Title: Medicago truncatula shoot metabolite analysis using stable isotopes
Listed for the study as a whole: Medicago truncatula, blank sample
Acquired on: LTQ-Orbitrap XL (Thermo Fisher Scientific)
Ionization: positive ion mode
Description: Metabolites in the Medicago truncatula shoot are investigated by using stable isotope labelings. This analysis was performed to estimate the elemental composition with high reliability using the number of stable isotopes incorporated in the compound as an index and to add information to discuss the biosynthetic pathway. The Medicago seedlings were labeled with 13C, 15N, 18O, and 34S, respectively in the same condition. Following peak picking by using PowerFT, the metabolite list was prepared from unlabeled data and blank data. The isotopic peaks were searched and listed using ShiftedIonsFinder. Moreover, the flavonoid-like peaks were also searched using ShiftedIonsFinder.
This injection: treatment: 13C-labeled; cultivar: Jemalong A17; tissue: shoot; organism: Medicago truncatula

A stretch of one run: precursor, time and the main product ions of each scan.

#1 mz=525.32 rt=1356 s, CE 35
220.04:77 221.16:100 339.39:29 341.27:29 388.04:97 388.96:38 479.29:43 480.29:75 492.37:57 493.26:80 493.98:45 506.39:49 507.29:73 515.62:38

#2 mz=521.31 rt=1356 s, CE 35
200.15:12 201.15:26 202.15:29 218.21:56 219.16:84 220.11:71 221.15:34 355.08:11 385.02:64 386.02:100 387.08:82 388.08:22 504.18:16 505.19:16

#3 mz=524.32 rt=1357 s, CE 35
202.10:38 203.18:30 219.15:38 220.10:100 221.18:75 386.31:36 387.11:91 388.05:45 479.34:54 491.45:33 492.25:28 505.24:25 506.28:70 515.01:25

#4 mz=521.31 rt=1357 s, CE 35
200.32:42 201.25:51 218.15:74 219.12:89 220.10:75 353.38:52 354.25:79 385.25:54 386.07:100 387.10:56 477.24:53 490.11:90 503.70:59 504.48:64

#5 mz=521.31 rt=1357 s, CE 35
217.23:20 218.14:30 219.08:30 352.25:53 353.21:100 354.32:48 383.93:28 385.02:45 386.00:18 475.11:19 476.39:25 488.28:20 489.36:27 503.36:45

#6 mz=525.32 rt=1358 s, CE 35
203.19:38 220.12:54 221.09:76 339.15:33 388.00:87 389.16:46 479.06:36 480.19:88 492.14:33 493.24:59 493.93:54 506.51:42 507.35:100 515.69:35

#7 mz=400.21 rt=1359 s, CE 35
129.10:7 146.92:17 236.94:16 238.12:7 254.96:20 256.08:6 338.13:4 347.16:5 365.10:9 366.06:5 382.27:10 383.01:100 384.03:29 385.08:3

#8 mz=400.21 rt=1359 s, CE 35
146.98:5 233.22:4 237.00:15 255.13:16 337.16:4 338.31:5 347.09:5 354.81:5 365.29:15 382.32:42 383.14:100 384.03:4 391.42:6 392.40:6

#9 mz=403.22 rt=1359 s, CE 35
147.04:3 239.13:10 257.11:8 340.29:5 341.46:4 357.28:5 367.03:6 370.12:8 384.09:13 385.03:100 386.11:4 386.76:5 393.57:6 394.54:5

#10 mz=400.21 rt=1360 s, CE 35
129.06:5 147.05:6 234.81:4 235.97:20 254.10:23 337.25:6 346.03:9 354.30:3 355.22:5 364.09:12 381.29:35 382.04:100 382.98:5 390.50:4

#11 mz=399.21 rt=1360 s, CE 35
129.00:4 146.94:6 235.03:12 252.57:6 253.21:13 299.42:4 345.11:8 353.34:5 354.41:6 362.98:17 380.41:21 381.10:100 382.32:7 389.47:4

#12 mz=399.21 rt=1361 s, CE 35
129.10:4 147.00:9 236.12:13 237.06:10 253.40:3 254.15:13 255.18:9 337.06:3 346.14:5 347.11:3 363.98:11 365.04:8 382.07:100 383.08:46

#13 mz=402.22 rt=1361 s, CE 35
146.94:7 237.17:6 238.08:18 255.51:7 256.18:16 339.22:10 357.26:15 366.20:9 369.49:5 370.27:5 371.67:6 383.43:32 384.17:100 393.01:16

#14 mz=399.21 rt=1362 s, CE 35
129.15:7 146.90:5 235.30:9 236.14:16 252.99:6 254.06:17 337.19:8 346.02:8 354.27:6 355.24:8 363.35:5 364.16:13 381.32:68 382.17:100

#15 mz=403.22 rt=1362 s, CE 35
146.95:7 239.10:12 257.09:18 340.15:7 349.24:9 356.95:8 358.10:17 366.96:12 370.34:7 384.41:61 385.15:100 386.09:7 386.81:6 393.92:9

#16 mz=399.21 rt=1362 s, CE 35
147.06:5 231.19:7 232.25:7 234.47:5 235.14:15 252.99:16 336.25:5 353.32:11 354.25:8 362.67:8 363.35:11 380.27:15 381.07:100 389.54:7

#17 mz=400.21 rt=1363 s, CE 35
129.02:4 147.03:5 236.96:15 238.06:8 254.99:14 256.04:6 338.16:3 346.99:5 348.08:3 364.49:3 365.15:8 366.01:4 383.00:100 384.11:35

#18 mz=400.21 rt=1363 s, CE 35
232.13:8 233.22:22 237.20:18 255.01:22 338.12:8 346.70:8 355.19:6 356.19:16 364.12:7 365.19:13 368.35:7 382.54:66 383.19:100 392.33:7

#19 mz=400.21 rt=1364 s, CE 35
232.16:12 233.20:5 236.20:17 253.13:6 254.06:13 337.29:5 346.10:12 354.39:5 355.29:8 363.96:11 381.20:49 382.10:100 383.28:5 390.59:6

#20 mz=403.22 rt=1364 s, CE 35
238.27:9 239.20:16 257.09:16 328.94:6 341.15:9 356.39:8 358.16:17 359.10:6 367.07:19 370.19:7 371.36:7 384.48:42 385.18:100 393.79:13

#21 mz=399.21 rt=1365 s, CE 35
129.17:5 231.19:7 232.25:5 234.61:8 235.23:12 253.05:9 291.25:6 292.26:5 336.31:5 353.29:29 354.30:20 355.35:6 362.93:20 381.03:100

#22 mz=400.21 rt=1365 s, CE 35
129.03:4 146.94:6 237.07:15 238.18:7 255.12:15 256.18:5 347.06:5 348.13:3 364.55:4 365.15:9 366.13:5 382.32:11 383.02:100 384.00:36

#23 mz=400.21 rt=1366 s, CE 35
232.25:9 233.21:14 237.15:10 255.00:11 346.88:10 355.12:9 356.14:31 357.38:12 364.34:6 365.06:10 382.29:27 383.10:100 384.49:7 392.05:8

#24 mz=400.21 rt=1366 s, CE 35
147.07:7 232.17:8 235.38:9 236.20:18 253.13:8 254.14:13 346.35:6 354.25:12 355.26:24 356.25:7 363.35:8 364.27:10 381.09:53 382.02:100

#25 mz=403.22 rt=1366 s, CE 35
239.14:17 257.15:14 339.28:6 348.89:11 357.15:9 358.16:30 359.31:11 366.98:12 369.97:25 371.26:14 384.22:36 385.10:100 386.39:6 393.45:6

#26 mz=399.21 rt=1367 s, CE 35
129.10:6 235.17:14 253.05:14 291.15:14 310.13:7 311.19:6 345.08:10 353.26:67 354.22:25 355.30:10 363.22:17 380.47:45 381.10:100 389.86:6

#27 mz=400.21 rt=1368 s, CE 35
129.09:4 147.08:6 237.04:10 238.13:9 255.04:12 256.18:8 347.14:6 348.03:3 356.27:3 357.21:4 365.01:10 366.04:5 382.97:100 384.08:39

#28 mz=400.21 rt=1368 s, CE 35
237.07:16 255.07:9 338.19:6 346.91:11 355.33:12 356.25:30 357.22:7 364.82:16 368.26:10 381.50:8 382.34:48 383.12:100 384.21:5 391.34:6

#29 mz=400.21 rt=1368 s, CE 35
129.06:6 146.99:7 235.21:6 236.09:25 253.30:7 254.16:16 337.34:7 346.18:9 354.30:10 355.24:22 356.24:7 363.88:27 381.39:40 382.09:100

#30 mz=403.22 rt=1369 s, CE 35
238.21:7 239.17:16 257.19:10 356.95:11 358.17:32 359.25:13 367.14:13 368.05:7 369.20:14 370.26:30 371.27:7 384.07:34 385.07:100 393.58:11

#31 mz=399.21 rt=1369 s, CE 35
235.02:11 253.04:16 291.25:25 310.23:7 336.08:10 353.30:100 354.24:37 355.05:11 363.08:19 366.31:7 380.31:22 381.15:87 382.51:9 389.55:10

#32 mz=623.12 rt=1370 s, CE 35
271.13:100 272.13:15 447.15:20 448.21:5 605.19:1

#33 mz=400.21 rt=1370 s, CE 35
238.17:15 256.00:11 348.08:10 357.18:27 358.24:6 366.20:17 367.03:7 368.34:9 369.26:23 370.34:6 381.31:6 383.22:34 384.09:100 385.11:9

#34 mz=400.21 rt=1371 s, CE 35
237.07:14 255.16:12 313.19:5 347.27:8 355.24:7 356.23:27 357.09:8 364.99:15 366.11:6 368.27:15 369.41:7 382.27:24 383.08:100 384.24:8

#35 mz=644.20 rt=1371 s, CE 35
281.25:3 282.34:43 283.16:88 284.20:100 285.19:44 286.25:9 375.29:1 463.24:3 464.20:26 465.23:27 466.22:9 467.24:1 628.33:2

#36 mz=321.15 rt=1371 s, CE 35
164.05:5 171.19:1 182.00:100 275.16:1 285.22:1 288.22:1 292.42:2 302.27:5 303.09:22 304.19:2 311.59:1 312.23:1

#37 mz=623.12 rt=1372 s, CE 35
271.10:100 272.13:15 447.22:20 448.27:5

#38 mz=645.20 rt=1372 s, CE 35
282.19:7 283.22:50 284.21:100 285.22:63 286.31:15 464.26:5 465.24:25 466.21:18 467.22:5 615.18:2 628.44:1 629.41:1

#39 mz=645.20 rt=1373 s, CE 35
281.10:6 282.16:43 283.17:97 284.22:100 285.22:41 286.23:7 375.16:1 463.18:7 464.19:26 465.20:27 466.19:8 601.26:1 627.26:1 628.31:2

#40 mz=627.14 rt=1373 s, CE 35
271.12:100 272.21:20 273.22:19 274.21:7 275.17:3 281.13:3 282.19:3 447.13:12 448.14:2 449.20:3 450.25:4 451.25:4 452.42:6 453.28:7

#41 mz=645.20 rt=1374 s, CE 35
281.15:18 282.16:74 283.22:100 284.24:72 285.26:25 286.29:4 375.12:6 463.23:20 464.21:27 465.26:14 466.37:4 599.28:2 626.30:3 627.23:5

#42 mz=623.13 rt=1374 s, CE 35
271.19:100 272.16:15 447.13:20 448.26:5 604.25:1 605.24:2

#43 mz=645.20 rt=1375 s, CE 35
282.07:5 283.17:47 284.24:100 285.22:64 286.27:18 464.12:2 465.25:24 466.20:17 467.28:7 601.29:1 602.39:2 615.24:3 628.44:2 629.38:3

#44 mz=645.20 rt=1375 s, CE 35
281.23:3 282.17:31 283.23:100 284.21:96 285.21:39 286.27:8 463.17:3 464.27:26 465.26:27 466.28:9 467.37:2 601.40:3 614.29:2 628.13:5

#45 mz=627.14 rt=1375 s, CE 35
271.17:100 272.23:15 273.16:16 274.13:5 281.17:5 282.18:4 283.23:3 447.16:8 448.22:3 449.26:3 450.15:3 451.14:5 453.19:11 610.38:3

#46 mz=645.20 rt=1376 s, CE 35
281.16:21 282.14:67 283.22:100 284.23:82 285.20:19 286.13:3 375.15:7 463.20:25 464.20:32 465.24:14 599.37:6 600.52:3 626.54:3 627.31:5

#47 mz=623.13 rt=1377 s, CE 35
271.13:100 272.15:15 275.14:1 447.16:22 448.16:5 576.13:2 577.20:2 578.33:1 603.30:2 604.35:3 605.34:4 606.34:1

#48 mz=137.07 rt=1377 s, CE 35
81.04:4 89.96:100 91.06:3 95.00:6 108.09:1 109.12:2 116.24:1 118.96:4 119.98:8 124.85:1

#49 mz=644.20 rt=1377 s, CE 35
282.21:25 283.20:86 284.19:100 285.15:50 286.20:11 464.15:26 465.17:27 466.35:14 601.45:5 602.54:3 614.30:3 627.29:3 628.26:12 630.02:3

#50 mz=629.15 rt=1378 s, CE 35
271.19:100 272.16:16 273.16:17 274.18:4 275.19:4 281.28:5 282.21:4 447.13:12 453.30:11 565.40:4 566.41:5 583.30:7 610.23:4 611.28:5

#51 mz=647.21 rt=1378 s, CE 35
282.17:2 283.19:39 284.23:100 285.22:66 286.19:18 463.96:3 465.18:19 466.18:25 467.23:8 601.36:4 602.37:6 615.31:7 628.56:7 629.39:7

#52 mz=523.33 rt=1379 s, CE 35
202.28:6 203.19:9 204.23:10 220.18:23 221.23:45 222.23:45 223.31:16 386.41:8 387.21:53 388.15:100 389.13:79 390.18:26 494.34:9 506.36:7

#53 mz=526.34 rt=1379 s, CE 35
204.22:13 221.20:28 222.19:58 223.20:33 387.96:28 389.11:100 390.07:56 391.12:10 395.36:22 481.26:12 493.34:18 494.25:36 507.50:9 508.32:9

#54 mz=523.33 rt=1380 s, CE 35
203.11:14 219.17:18 220.17:36 221.18:52 222.24:36 386.20:20 387.21:89 388.09:100 389.09:50 479.41:21 491.35:16 492.23:29 505.51:12 506.31:20

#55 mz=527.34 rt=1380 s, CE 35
204.25:13 205.17:14 222.25:38 223.20:44 224.25:10 335.01:10 389.20:37 390.15:100 391.09:41 395.31:39 482.38:13 494.25:25 495.32:34 509.32:20

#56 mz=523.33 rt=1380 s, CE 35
203.24:16 219.25:31 220.23:56 221.23:70 222.26:21 385.07:15 386.14:100 387.06:99 388.13:73 389.34:22 478.28:24 490.28:24 491.35:18 505.22:41

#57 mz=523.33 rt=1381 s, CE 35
186.21:5 203.20:10 204.32:8 219.32:7 220.24:25 221.19:47 222.20:41 223.20:15 386.48:9 387.24:51 388.15:100 389.10:82 390.14:23 506.27:7

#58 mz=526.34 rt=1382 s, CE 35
186.15:13 204.22:17 221.16:27 222.20:68 223.21:40 388.06:31 389.11:100 390.10:77 391.18:15 395.36:30 481.30:21 493.47:17 494.29:39 508.36:25

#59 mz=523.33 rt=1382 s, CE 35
185.26:10 202.23:14 203.22:11 204.28:10 219.33:19 220.18:50 221.24:56 222.26:30 223.25:12 387.16:76 388.09:100 389.14:44 492.36:13 506.42:24

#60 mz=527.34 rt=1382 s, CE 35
204.17:10 205.28:11 222.20:41 223.23:48 224.28:11 389.09:18 390.03:100 391.08:43 395.26:27 482.28:13 494.22:16 495.18:39 508.41:7 509.34:24

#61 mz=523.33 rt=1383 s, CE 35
203.20:16 219.16:32 220.17:45 221.15:54 222.21:29 223.05:15 386.12:77 387.08:100 388.08:73 389.04:14 478.22:27 490.15:14 491.27:36 505.10:64

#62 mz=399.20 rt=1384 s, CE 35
127.09:15 144.99:64 337.15:18 338.08:17 355.31:16 356.26:43 365.34:30 368.32:18 382.39:72 383.32:100 384.23:24 385.04:19 391.55:40 392.34:31

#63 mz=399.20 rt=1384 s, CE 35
127.09:22 144.96:88 299.38:14 311.29:18 336.82:15 337.59:16 354.25:29 355.20:55 363.17:16 364.28:21 381.17:38 382.18:100 383.24:20 391.04:21

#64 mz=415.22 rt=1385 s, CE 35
127.14:17 311.23:10 312.25:12 344.18:9 371.15:18 372.27:44 373.28:39 381.41:9 382.10:11 385.19:8 398.51:7 399.24:31 399.98:100 407.65:12

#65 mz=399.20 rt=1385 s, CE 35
127.02:17 145.06:100 299.36:16 311.36:16 316.59:24 336.26:17 348.60:27 352.60:20 353.32:60 354.21:42 363.24:25 380.59:77 381.27:84 389.63:32

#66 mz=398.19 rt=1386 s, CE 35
127.03:25 144.96:100 253.91:17 337.34:18 353.71:21 354.46:20 355.14:29 364.30:17 367.18:19 381.42:81 382.22:69 383.12:21 390.64:35 391.28:16

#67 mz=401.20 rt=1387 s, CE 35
127.13:23 144.98:77 257.17:14 310.53:20 338.35:27 355.91:26 361.45:14 365.33:28 369.39:20 372.80:14 378.57:17 382.43:81 383.24:100 391.52:20

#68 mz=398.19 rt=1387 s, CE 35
126.96:13 145.17:56 231.16:14 255.06:18 310.28:15 353.13:64 354.23:28 362.64:14 363.33:28 366.63:18 380.20:45 381.19:100 382.18:18 389.66:34

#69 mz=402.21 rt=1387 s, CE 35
144.91:46 339.16:26 341.00:14 356.19:18 357.29:21 360.47:15 365.45:15 366.32:24 369.33:15 383.44:74 384.31:100 385.47:36 386.67:15 392.67:37

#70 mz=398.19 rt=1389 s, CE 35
145.13:49 337.19:23 354.18:38 355.24:42 363.35:16 364.28:31 367.29:20 368.31:16 380.66:17 381.50:42 382.20:100 383.34:28 384.25:17 390.96:36

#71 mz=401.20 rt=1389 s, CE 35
144.99:56 255.06:16 310.78:16 338.33:14 355.30:25 356.27:19 365.31:24 368.20:14 381.28:13 382.55:46 383.33:100 384.56:30 391.15:18 391.91:21

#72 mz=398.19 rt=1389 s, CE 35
127.05:12 145.11:33 253.02:12 255.20:12 336.21:13 337.24:13 345.45:13 352.41:13 353.26:100 354.33:30 363.30:42 380.55:66 381.30:90 389.86:25

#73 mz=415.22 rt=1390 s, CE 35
326.10:14 343.82:56 355.16:9 370.52:8 371.25:23 372.25:41 373.30:24 381.09:11 382.13:13 384.34:17 385.18:11 398.71:12 399.55:100 407.74:11

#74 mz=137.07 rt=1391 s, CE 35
80.99:6 89.02:30 90.02:100 91.10:8 95.02:7 109.03:4 115.34:2 116.29:2 117.27:3 118.06:3 119.01:11 120.07:9 124.99:2 126.14:3

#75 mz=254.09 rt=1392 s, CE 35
208.08:99 209.23:2 235.99:100 244.99:2

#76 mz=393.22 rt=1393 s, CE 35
149.09:2 239.10:17 240.17:12 257.01:3 338.88:14 340.00:11 348.29:2 349.27:5 350.30:2 356.45:11 357.05:41 358.00:36 374.95:100 375.96:47

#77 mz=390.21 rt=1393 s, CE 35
236.10:3 237.09:30 255.05:5 319.19:3 327.18:4 336.03:2 336.98:25 345.15:3 353.87:14 354.88:74 371.36:6 372.27:32 373.03:100 381.29:2

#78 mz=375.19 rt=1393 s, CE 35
132.13:7 238.33:15 239.12:60 257.12:8 321.05:5 329.17:5 338.23:9 339.17:35 341.33:6 342.24:15 343.28:7 356.29:49 357.05:100 358.02:7

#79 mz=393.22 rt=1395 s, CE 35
239.15:19 240.13:11 257.06:6 258.12:3 338.96:20 340.08:14 348.51:3 349.37:6 356.12:5 357.02:64 358.03:42 374.34:16 375.04:100 375.94:58

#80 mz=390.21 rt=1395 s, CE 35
219.13:3 236.31:4 237.19:30 254.97:10 319.08:2 336.52:10 337.19:20 345.07:2 353.37:2 354.22:19 355.05:75 371.33:3 372.34:38 373.02:100

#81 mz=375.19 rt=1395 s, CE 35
132.06:5 238.16:7 239.22:58 257.08:11 321.16:4 329.34:5 339.06:47 341.20:5 342.27:27 343.25:7 356.37:31 357.06:100 358.01:5 359.08:7

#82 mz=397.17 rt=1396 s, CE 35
307.37:2 308.29:5 309.30:3 333.26:1 334.28:3 351.29:55 352.27:100 353.35:11

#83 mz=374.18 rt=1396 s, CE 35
220.10:6 237.42:8 238.21:63 256.05:9 290.37:3 320.19:4 337.48:12 338.09:35 341.22:10 342.24:4 351.28:3 355.25:21 356.09:100 357.56:3

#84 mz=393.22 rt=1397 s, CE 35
239.03:16 240.15:12 257.05:4 258.09:3 338.93:18 340.06:9 348.27:2 349.31:5 350.31:2 356.33:9 357.04:52 357.98:36 374.93:100 375.95:50

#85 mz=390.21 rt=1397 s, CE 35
219.05:3 236.35:5 237.10:31 254.89:7 319.24:2 327.26:1 335.82:2 337.07:28 345.29:1 352.75:1 354.18:19 354.94:80 372.25:42 373.02:100

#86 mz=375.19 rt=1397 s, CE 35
232.41:6 239.09:62 256.92:8 291.28:7 320.96:7 329.30:8 339.11:35 342.35:25 343.33:7 356.34:21 357.05:100 358.11:5 359.13:9 366.48:8

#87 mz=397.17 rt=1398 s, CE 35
307.37:2 308.35:5 309.31:3 333.36:1 334.33:2 351.30:55 352.24:100 353.22:12

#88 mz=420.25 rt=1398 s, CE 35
133.05:6 151.16:9 207.15:100 208.24:7 238.15:7 239.08:22 314.02:7 339.09:13 356.05:10 357.11:22 374.17:21 375.29:95 376.35:29 402.19:9

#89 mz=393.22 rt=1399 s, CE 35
238.59:3 239.25:16 240.22:11 257.04:3 258.04:3 339.13:15 340.13:11 349.29:7 350.38:2 356.39:10 357.00:46 357.95:32 374.96:100 375.95:47

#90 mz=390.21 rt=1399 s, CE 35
219.24:2 236.14:3 237.18:34 255.05:7 319.27:3 336.12:3 337.08:28 345.14:2 354.43:33 355.04:64 357.40:3 372.29:48 373.10:100 380.60:2

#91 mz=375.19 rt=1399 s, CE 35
221.11:8 238.17:14 239.14:65 257.07:10 330.33:7 339.06:38 341.50:10 342.31:24 343.41:8 355.47:7 356.42:51 357.11:100 358.85:18 365.58:7
